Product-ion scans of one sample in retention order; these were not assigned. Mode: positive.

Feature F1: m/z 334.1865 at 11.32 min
97.0393:35 99.1312:17 109.0727:15 111.0584:13 113.1357:16 115.0344:26 141.1299:16 149.1210:27 157.1518:17 167.1204:16 169.1408:19 171.0955:27 187.1391:13 215.2168:15 274.1140:16 299.1247:28 316.2150:72 317.1102:100

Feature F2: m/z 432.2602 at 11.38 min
123.0730:8 261.1748:8 289.1486:9 313.3430:13 319.2280:6 321.0708:13 323.0362:10 333.1945:6 345.2813:11 372.6620:9 373.3914:19 375.2346:16 387.2708:17 389.2298:16 397.3817:12 398.2807:12 415.3701:100 416.2930:99

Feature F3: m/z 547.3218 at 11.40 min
267.2584:6 305.2021:6 417.2931:25 433.2896:6 447.3796:7 459.2184:20 471.2892:8 473.2456:9 485.4566:12 487.3103:32 489.3116:17 501.2917:7 503.1415:15 511.2563:14 512.2731:13 528.4329:17 529.4067:100 530.4131:42

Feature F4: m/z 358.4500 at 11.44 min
92.0674:100 316.8332:10 317.8414:7

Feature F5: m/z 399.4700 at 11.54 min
98.9841:4 101.0959:11 123.0417:8 124.9997:3 137.0578:4 143.0106:15 181.0834:4 183.0627:5 195.0993:5 199.0732:100 209.0776:5 211.0962:2 243.0983:3 267.1207:8 296.2952:5 299.1622:28 311.1458:3 381.3156:6

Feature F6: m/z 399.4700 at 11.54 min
181.2130:1 195.1222:2 199.0613:16 209.1268:2 225.2110:2 253.1030:1 255.2365:2 267.1346:2 269.2286:2 299.1552:100 299.9396:4 311.2486:5 339.2162:3 341.1934:1 353.3338:3 363.3873:2 381.2591:9 382.3046:2

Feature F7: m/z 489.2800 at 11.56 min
317.0863:38 359.2584:19 377.1129:52 389.1450:8 401.2320:21 412.2412:8 415.3343:9 429.2275:25 431.1788:14 433.2810:7 443.3401:9 445.1936:12 453.3333:8 454.3250:13 470.5060:16 471.3367:100 472.3012:43 480.8668:28

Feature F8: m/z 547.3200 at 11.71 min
123.0906:6 305.1774:5 341.2011:5 359.2658:5 417.2678:23 447.1374:6 459.2370:15 471.2351:6 486.6814:5 487.3330:21 489.3763:21 501.4058:8 503.3216:12 511.4167:10 512.4087:12 528.7117:21 529.4340:100 530.3344:41

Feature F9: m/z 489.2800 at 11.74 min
255.1249:9 317.1691:42 329.3181:12 335.2473:8 359.2211:24 377.1338:77 401.1801:26 415.3488:8 429.2322:20 431.2749:23 443.2874:12 445.3367:13 453.3792:13 454.3435:13 470.7146:11 471.3757:100 472.3668:41 480.8735:37

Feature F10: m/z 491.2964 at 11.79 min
291.2137:10 319.2190:7 361.2939:13 363.2103:6 377.2043:13 391.2466:11 403.3201:27 417.4471:7 429.3141:13 431.2400:37 433.3102:36 445.3904:6 447.3842:7 455.3076:20 456.3242:14 472.7733:25 473.3857:100 474.2811:46

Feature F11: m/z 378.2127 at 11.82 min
97.0848:30 101.0865:42 111.0733:34 113.1334:41 115.1407:31 123.1496:29 141.1765:23 142.1585:16 157.1899:28 159.0264:10 248.0864:16 290.2669:19 318.2926:16 342.2118:21 343.2159:19 360.2579:100 361.2463:78 369.6649:10

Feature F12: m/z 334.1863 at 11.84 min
97.0990:21 99.0942:16 101.0420:31 109.1362:16 113.0467:24 115.1514:20 131.0715:14 149.1076:23 157.1549:17 169.1296:31 171.1589:30 204.2312:10 215.1967:11 274.2477:14 290.2486:11 299.1544:25 316.2052:57 317.2027:100

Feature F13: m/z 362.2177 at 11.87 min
95.1041:5 97.0616:12 98.9649:22 101.0881:11 109.1148:6 111.0994:8 113.0858:16 115.0674:8 123.0894:9 157.1330:12 181.1206:6 215.0581:8 232.1856:8 285.1481:7 302.2176:9 327.1588:12 344.2845:39 345.1493:100

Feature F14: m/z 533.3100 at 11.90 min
343.0933:8 403.2921:23 433.4068:10 445.3075:15 457.4078:7 459.3398:9 471.5327:8 473.1917:43 474.0002:12 475.2913:28 487.5032:9 489.3457:7 497.3755:14 498.3457:14 514.4738:11 515.4095:100 516.3928:35 524.8220:45

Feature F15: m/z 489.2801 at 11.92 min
221.0880:6 317.1460:44 335.1576:10 359.2489:10 361.0644:7 377.1077:66 389.2741:6 401.2143:14 429.2640:17 431.3219:16 443.4172:8 445.0740:9 453.3395:14 454.3372:14 470.3723:8 471.3526:100 472.2472:37 480.7986:56

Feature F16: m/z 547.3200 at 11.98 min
341.2757:5 357.2650:5 417.3227:27 447.5049:5 459.4060:11 470.1948:6 473.2963:7 485.4639:7 487.3831:22 489.1867:19 501.3932:4 503.4747:8 511.2869:9 512.4329:11 528.7869:21 529.5177:100 530.3920:47 538.7276:8

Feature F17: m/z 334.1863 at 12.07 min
97.0835:31 101.1166:37 109.0729:17 111.0545:15 115.1246:24 127.0846:12 149.1299:19 157.0502:11 167.1325:14 169.1455:28 171.1771:26 204.0519:15 215.1820:18 274.2392:16 276.2060:15 299.1930:21 316.1964:78 317.1995:100

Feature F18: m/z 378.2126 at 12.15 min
97.0637:62 99.1083:67 101.1156:33 111.1059:32 112.9952:48 115.0278:56 117.0038:17 123.1191:32 137.0488:23 141.0967:19 155.0287:16 157.0414:54 247.9922:45 318.3011:22 342.2682:17 343.1846:39 360.1428:100 361.1442:80

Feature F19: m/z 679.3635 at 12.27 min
253.1778:36 295.2652:31 336.2983:31 350.2325:52 351.2963:36 363.3589:40 407.3193:43 411.3985:48 493.5945:34 497.6795:70 512.5206:43 529.4482:43 549.3832:100 561.6302:33 563.4764:58 619.5422:91 626.6324:84 661.6765:75

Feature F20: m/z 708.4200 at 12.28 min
223.1711:6 290.1125:6 422.3564:7 476.3389:8 506.1647:9 550.4087:9 575.2404:8 578.2632:14 605.9451:7 621.3320:100 622.4543:10 648.4995:11 650.5253:8 655.5214:13 664.2520:8 672.6867:9 690.3156:31 691.4227:44

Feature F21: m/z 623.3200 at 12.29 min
147.1171:7 148.1203:3 189.1642:2 190.1679:2 223.0521:2 239.0471:2 244.9978:6 295.1099:3 296.1135:3 321.0292:2 377.0916:6 378.0954:6 433.1545:35 434.1577:53 435.1605:11 510.1898:2 566.2508:2 623.3172:100

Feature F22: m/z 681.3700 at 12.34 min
365.3499:6 393.4124:4 423.3711:4 500.6624:12 523.4009:5 551.3925:11 593.4863:6 595.4904:6 604.6252:4 621.3304:38 622.3750:100 623.4374:4 625.5093:10 639.3849:10 662.6595:4 663.5123:12 664.6719:5 673.1194:6

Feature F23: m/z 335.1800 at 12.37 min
97.1191:2 205.0469:2 213.1748:6 215.1762:5 221.1446:1 223.1101:18 238.9879:1 243.2000:41 249.1640:2 259.2495:1 271.2770:23 274.9604:2 277.2613:12 279.1010:100 281.1512:6 305.2583:2 317.2657:14 318.1801:2

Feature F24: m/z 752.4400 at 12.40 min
438.0776:17 439.2585:16 494.1998:22 538.3858:18 577.9869:23 594.0199:24 606.4222:29 621.4139:62 622.5123:81 678.5562:16 690.5728:24 692.3994:36 693.4838:22 694.3759:24 717.3710:58 733.7474:28 734.5643:100 735.5836:70

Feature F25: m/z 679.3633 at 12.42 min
295.1582:22 318.1908:38 364.2867:25 395.4863:24 458.5363:33 474.1035:26 481.9724:34 490.1498:22 549.3557:30 558.3533:37 559.5370:45 575.1262:40 607.9650:42 610.6798:26 637.7073:23 653.5921:25 661.4459:40 662.4234:100

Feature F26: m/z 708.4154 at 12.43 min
309.0988:19 432.4919:23 472.3575:17 535.3217:20 562.0126:18 577.5990:18 578.4300:35 594.3579:22 620.3977:32 621.4619:62 623.1316:36 633.5663:24 647.0183:22 648.3390:32 673.4569:41 678.4278:32 690.6268:100 691.6541:60

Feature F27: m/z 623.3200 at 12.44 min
147.1169:6 148.1204:3 189.1632:2 190.1670:2 223.0526:2 239.0479:2 244.9978:5 295.1093:3 296.1131:2 321.0292:2 377.0914:4 378.0955:5 379.0969:2 433.1544:30 434.1576:47 435.1606:12 566.2492:2 623.3171:100

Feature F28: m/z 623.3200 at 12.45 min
215.1581:3 241.1933:5 242.2362:7 243.1932:3 271.2190:6 272.2196:10 273.2549:6 335.1949:8 336.2350:10 337.2040:6 433.1953:5 434.2136:7 509.2999:4 510.2437:17 511.2543:28 565.4541:5 566.3224:40 567.2964:100

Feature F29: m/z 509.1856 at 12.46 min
223.0065:12 241.1082:2 279.0745:8 297.1851:1 397.0593:4 453.1001:100 454.1261:2 491.2589:2

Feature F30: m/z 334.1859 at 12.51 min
97.1070:30 99.0868:13 100.9728:28 109.1488:7 111.0948:15 113.1052:22 115.0905:20 123.1247:21 141.1298:14 149.0906:15 157.1396:23 169.1232:34 171.1532:26 204.1805:8 267.1118:12 299.2682:14 316.3313:59 317.2158:100

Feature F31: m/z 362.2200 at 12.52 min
95.1239:5 97.0610:17 99.0852:14 101.1311:11 111.0994:8 113.1109:21 115.0832:13 123.0783:8 137.1091:8 139.1067:6 157.1313:14 232.2123:9 299.1878:5 302.1772:5 327.2755:9 343.2796:5 344.2878:38 345.2516:100

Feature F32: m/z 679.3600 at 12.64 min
463.3426:12 475.3053:12 491.3050:14 505.3425:11 519.2441:12 549.2518:51 559.4767:12 565.3660:17 591.4290:14 605.4092:13 619.3498:36 620.5168:12 621.4128:33 623.4332:17 635.3223:11 660.3846:11 661.4803:100 662.4772:77

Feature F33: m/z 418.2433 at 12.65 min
97.0649:4 109.1011:4 123.0380:2 123.0802:6 123.1169:3 149.0232:6 184.0742:2 335.8295:6 360.8395:100

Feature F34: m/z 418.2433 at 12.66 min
123.1050:9 127.1463:17 195.0851:5 275.1474:17 289.2657:6 293.1341:18 305.2507:7 331.2528:10 359.2882:21 361.1389:16 363.2484:18 373.2770:7 375.2737:5 377.3069:5 383.3414:13 384.3774:11 401.2196:100 402.2577:42

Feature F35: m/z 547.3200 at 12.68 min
176.9838:7 343.1783:7 346.8582:10 357.2481:9 373.1925:10 417.3207:30 427.2894:7 433.2359:8 459.2778:24 487.1374:33 489.2621:23 501.4604:11 503.2336:10 511.2790:10 512.2936:20 528.6569:31 529.4509:100 530.3403:62

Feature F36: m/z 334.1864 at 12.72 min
99.0870:22 101.0372:35 111.1150:18 113.1264:24 115.1317:23 123.0960:15 125.1083:11 141.0701:11 167.0515:27 169.0616:31 171.1505:28 187.2037:18 215.1737:12 257.1949:11 274.2343:15 299.2257:30 316.2931:95 317.1652:100

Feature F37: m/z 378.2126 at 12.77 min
99.0691:15 101.0953:12 109.1442:4 111.0602:11 113.1003:13 115.0319:20 141.1417:15 142.1476:6 155.1025:8 157.1714:19 171.2101:4 231.2572:4 248.2216:7 318.3214:4 343.2364:6 360.3597:36 361.2463:24 378.2162:100

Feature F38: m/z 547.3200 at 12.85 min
283.0916:7 377.1912:10 405.3926:6 415.3235:7 417.2984:30 459.3871:16 471.4175:10 473.3808:10 487.3914:21 489.2861:16 501.3977:8 503.4173:12 511.5989:8 512.3233:17 515.4478:6 528.6713:24 529.4839:100 530.4111:67

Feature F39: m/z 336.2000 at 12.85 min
97.0646:85 98.0855:39 123.0805:78 131.0705:65 164.1061:68 178.1331:43 188.0900:41 222.1491:61 244.1747:59 315.0485:38 318.1705:73 318.2110:100 330.0082:46

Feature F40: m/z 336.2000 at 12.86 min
101.0612:6 115.1157:7 123.0636:9 131.1345:6 137.1836:5 204.2380:5 222.1628:6 244.1712:8 248.1709:6 272.2238:8 276.2291:5 277.2055:5 279.2139:8 280.2193:15 294.2569:7 300.2844:11 318.2463:100 319.2606:35

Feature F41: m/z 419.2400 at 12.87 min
149.1378:7 167.1494:5 275.0957:41 289.2292:6 291.2232:7 293.1964:32 305.3248:6 317.3429:6 331.3865:6 337.2591:6 359.2380:19 361.2971:10 363.2136:30 373.3200:10 375.2746:7 383.3022:11 401.2837:100 402.2538:38

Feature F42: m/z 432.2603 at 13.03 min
133.0876:7 171.1583:7 265.2203:6 275.1443:8 289.2093:8 303.0872:7 321.0791:17 345.3412:9 372.9668:19 375.3451:7 387.4312:9 389.1777:7 397.3755:12 398.3538:14 401.6659:47 405.3503:8 415.3296:100 416.3187:93

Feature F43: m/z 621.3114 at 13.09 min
241.2184:1 271.2108:2 335.1829:2 377.0699:2 433.2763:1 453.2708:1 509.2234:12 565.2714:91 565.9207:2 591.3015:3 603.4395:1 621.3065:100

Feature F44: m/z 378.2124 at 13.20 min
97.0858:15 99.1214:26 101.1123:11 109.1428:6 111.0592:10 113.1219:15 115.1265:16 123.0934:11 137.1682:6 141.1779:13 157.0394:10 248.2136:13 318.2191:5 320.2642:5 343.1930:6 360.2405:39 361.2188:23 378.2159:100

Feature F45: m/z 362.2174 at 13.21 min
97.0607:14 99.0631:22 101.1053:12 111.1311:7 113.1291:17 123.1444:8 139.1677:4 157.1302:9 171.2073:4 181.1190:8 215.1190:4 271.2845:4 287.1386:5 302.1507:8 317.2806:4 327.2153:7 344.2630:26 345.2068:100

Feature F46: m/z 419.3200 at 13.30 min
109.1009:4 123.0803:6 149.0235:69 241.9075:3 323.0983:4 359.8307:3 360.8393:100 401.3204:4 401.3373:4

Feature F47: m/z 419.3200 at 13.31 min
71.0754:8 85.1017:29 123.1509:4 127.1273:78 149.0517:8 261.1445:6 275.1487:100 279.2961:4 289.1360:9 293.1741:37 345.2911:3 359.2273:10 361.1942:5 363.2150:7 373.3951:5 383.3012:5 401.2808:42 402.2054:14

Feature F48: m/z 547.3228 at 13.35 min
357.2295:6 389.2626:5 417.2077:27 459.4300:12 471.2832:6 473.2925:5 485.5128:8 487.3697:33 488.4950:6 489.2946:15 501.3923:7 503.3863:9 505.1510:5 511.4098:12 512.3884:18 528.6358:23 529.4926:100 530.3513:54

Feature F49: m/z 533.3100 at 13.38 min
255.0463:11 343.2466:10 389.3358:8 403.2245:21 445.2492:25 457.2072:8 471.2559:7 473.2210:36 475.1306:32 487.3277:7 497.3173:9 498.2260:17 514.6764:9 515.3657:100 516.2457:43 521.8634:9 524.7576:54 525.4597:13

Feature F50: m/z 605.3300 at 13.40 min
375.2626:13 377.2512:17 435.0537:13 461.3400:11 475.3565:49 505.2966:17 517.3870:14 529.3928:16 543.5151:12 545.2481:45 546.6517:12 547.3370:27 561.4554:15 569.3915:17 570.3008:12 586.6091:27 587.4656:100 588.3847:35

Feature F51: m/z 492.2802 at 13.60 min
111.0966:9 113.1180:16 123.0589:11 157.1058:13 248.1817:8 270.2612:65 362.2910:29 415.2611:10 417.2868:7 425.3722:10 432.3371:22 434.3144:8 447.3403:12 448.2627:8 457.2358:29 473.4174:21 474.4580:100 475.2713:61

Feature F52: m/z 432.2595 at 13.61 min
127.0589:14 141.1795:9 275.1139:11 289.0966:12 293.2303:8 303.1591:9 320.9189:21 322.8948:12 333.2352:8 373.1753:17 375.1288:14 387.3141:9 397.3617:10 398.3738:9 414.2829:11 415.2887:94 416.2334:100 424.7253:10

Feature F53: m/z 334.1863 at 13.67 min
97.0777:23 99.1040:25 113.0877:27 125.1420:8 137.1178:10 141.1358:8 149.1189:15 157.1570:17 167.0189:13 169.0973:21 187.2125:8 215.2245:16 259.1581:8 274.1864:24 276.3450:11 299.1748:26 316.3236:85 317.2597:100

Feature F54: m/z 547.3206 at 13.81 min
285.1697:6 345.2372:7 347.2173:9 415.3176:8 417.2011:27 433.1238:7 459.2574:14 473.2796:11 487.2049:35 489.3994:18 503.1985:10 511.3421:17 512.3927:17 528.6972:16 529.3974:100 530.2912:47 536.3411:11 538.8456:6

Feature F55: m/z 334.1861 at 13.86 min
99.0724:29 101.1298:31 109.1201:18 113.1180:16 115.0896:19 123.1198:15 149.1156:15 157.2010:19 167.1699:15 169.0549:35 171.1344:46 215.2019:22 274.2671:14 288.2030:16 299.2234:34 306.1762:14 316.2454:89 317.2531:100

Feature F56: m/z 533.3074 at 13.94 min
343.0384:10 401.2678:9 403.2739:15 433.1883:8 445.3660:21 457.3799:12 459.2729:8 473.2710:26 473.9999:11 475.2805:27 487.5383:9 489.1408:15 497.2961:9 498.3420:13 514.7249:10 515.4173:100 516.3590:32 524.8076:60

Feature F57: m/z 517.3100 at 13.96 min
197.1667:8 255.1184:9 311.1992:11 327.1789:11 331.2161:12 387.2014:32 429.1715:19 440.2476:8 441.3345:10 443.3514:11 457.2617:19 459.1630:28 473.3511:9 475.4848:7 482.2781:12 485.3630:10 499.4172:100 500.3408:38

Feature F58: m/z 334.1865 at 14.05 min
99.0647:16 101.1305:17 109.0763:13 111.1020:11 113.1340:17 115.1328:18 123.1491:11 141.0957:14 149.1093:18 157.1684:24 167.1235:12 169.1522:31 171.0970:24 215.1671:13 274.2173:16 298.6898:20 316.1584:81 317.2336:100

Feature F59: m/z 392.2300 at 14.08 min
99.0429:8 111.0815:8 113.0587:8 114.8407:7 124.0106:5 124.0238:6 149.0233:100 150.0265:49 167.0341:12 218.9408:7 377.2768:7

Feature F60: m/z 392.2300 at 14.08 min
99.1343:9 113.1342:31 123.1531:11 149.0164:100 150.0402:33 157.2054:6 167.1454:16 171.1307:6 195.1345:7 262.1585:14 278.3479:6 279.2504:36 280.2104:56 332.1532:6 341.2890:7 357.2314:12 374.2155:53 375.2572:41

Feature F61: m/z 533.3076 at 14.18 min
343.2673:9 402.7728:11 403.3929:18 415.7003:9 433.3714:9 445.3633:10 473.3509:26 474.0018:10 475.2775:29 487.4482:9 489.2410:11 497.4242:16 498.4001:16 515.3225:100 516.4323:38 522.2864:9 524.8097:50 525.4265:12

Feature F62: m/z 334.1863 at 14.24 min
97.0977:31 99.1274:31 101.0399:25 109.1066:18 110.9970:14 115.1152:25 123.1205:27 141.1714:22 149.1316:22 155.1552:13 157.0212:24 169.0650:34 171.0636:35 204.0378:15 274.2681:15 299.1913:26 316.2061:81 317.1801:100

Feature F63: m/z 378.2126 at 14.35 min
95.1330:12 97.1337:29 99.0969:35 101.0854:25 111.1353:27 113.0544:40 115.1548:40 123.1118:19 141.0936:22 157.1347:35 171.1098:19 248.2358:35 290.2878:15 318.1779:23 320.2636:16 343.1977:17 360.3243:100 361.2727:71

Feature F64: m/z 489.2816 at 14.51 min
282.8627:9 317.1852:17 327.3174:24 328.2898:30 359.1503:20 377.2888:29 401.3053:21 415.2017:13 429.2374:19 431.3139:19 433.2971:8 453.3810:13 454.2449:10 471.2831:100 472.2476:57 478.0470:9 480.7588:72 481.5626:10

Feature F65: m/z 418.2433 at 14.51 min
109.1012:6 149.0234:41 149.1319:4 151.1499:5 171.0838:4 173.0977:4 250.9884:5 328.2046:4 331.3073:6 359.1726:3 360.8395:100 401.2743:4 401.3015:4

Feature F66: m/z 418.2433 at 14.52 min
113.1202:10 127.1312:71 141.1732:8 149.0594:26 195.1353:9 261.1938:12 275.2148:91 289.0740:12 293.2625:26 319.3084:8 331.2143:13 359.3140:15 361.1324:17 363.2261:19 375.2159:9 383.2435:9 401.3632:100 402.3549:27

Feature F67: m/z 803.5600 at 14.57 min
203.0906:5 204.1355:5 219.1287:100 220.1502:78 221.1556:18 505.3013:1 560.2733:2 561.2950:4 562.3074:4 617.3916:1 618.3279:1 673.4721:3 728.8416:2 729.7665:6 730.5599:12 784.5187:6 785.7019:30 786.5233:64

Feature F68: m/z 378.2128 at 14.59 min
95.1298:20 99.1387:61 101.1245:19 111.1516:21 113.0851:27 123.1470:24 131.0991:10 141.1259:31 142.1610:12 155.1905:9 157.0837:33 171.1605:13 248.1861:30 318.3192:23 343.3082:14 359.3689:10 360.2967:100 361.2300:66

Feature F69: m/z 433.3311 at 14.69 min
85.1086:50 99.1164:21 127.1042:77 141.1480:78 149.0034:10 275.0968:93 275.7121:3 289.1097:100 293.2255:22 307.2498:23 321.0744:4 322.9280:6 373.1903:11 375.2984:4 397.4116:4 398.3251:5 415.3420:37 416.2769:33

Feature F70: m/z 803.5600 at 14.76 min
184.1052:20 203.0588:8 219.1231:100 220.1011:72 221.1402:16 413.3372:10 615.2950:7 617.1360:7 673.2742:28 683.5419:22 715.5850:6 729.5405:8 730.4896:14 743.3796:17 745.3942:9 768.5875:6 785.3856:45 786.4463:96

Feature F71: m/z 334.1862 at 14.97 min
97.1062:30 111.0473:11 113.1369:25 115.1012:26 123.1289:14 141.1325:12 149.0920:16 167.1729:10 169.0751:36 171.1894:19 215.1329:24 235.1267:8 274.3092:20 276.2232:9 290.2916:12 299.2684:25 316.2288:58 317.2211:100

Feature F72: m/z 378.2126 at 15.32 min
99.0925:60 101.1220:24 111.1320:19 113.1501:41 115.0332:47 123.0746:29 141.0974:30 157.0120:47 159.1822:11 248.2833:39 311.3092:9 318.2829:26 319.1548:8 320.1317:9 327.3064:8 343.2884:17 360.2507:100 361.3040:61

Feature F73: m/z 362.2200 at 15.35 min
97.0731:13 99.0132:19 101.0249:12 113.0690:12 115.0698:10 123.0781:5 139.0367:4 141.0698:10 157.0164:12 232.1972:5 285.2299:4 302.1729:7 311.2583:4 326.2600:4 327.1306:8 344.0537:21 345.1606:100 362.2249:85

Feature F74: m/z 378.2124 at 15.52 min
95.1125:15 97.0751:38 99.1160:50 101.1367:27 109.1304:14 111.1497:15 113.0687:31 115.0707:42 123.0648:22 141.1323:27 142.1036:16 155.0477:14 157.1859:51 248.2808:26 318.2901:24 343.1825:20 360.2886:80 361.2945:100

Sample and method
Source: Homo sapiens
Instrument: LTQ Velos ETD
Study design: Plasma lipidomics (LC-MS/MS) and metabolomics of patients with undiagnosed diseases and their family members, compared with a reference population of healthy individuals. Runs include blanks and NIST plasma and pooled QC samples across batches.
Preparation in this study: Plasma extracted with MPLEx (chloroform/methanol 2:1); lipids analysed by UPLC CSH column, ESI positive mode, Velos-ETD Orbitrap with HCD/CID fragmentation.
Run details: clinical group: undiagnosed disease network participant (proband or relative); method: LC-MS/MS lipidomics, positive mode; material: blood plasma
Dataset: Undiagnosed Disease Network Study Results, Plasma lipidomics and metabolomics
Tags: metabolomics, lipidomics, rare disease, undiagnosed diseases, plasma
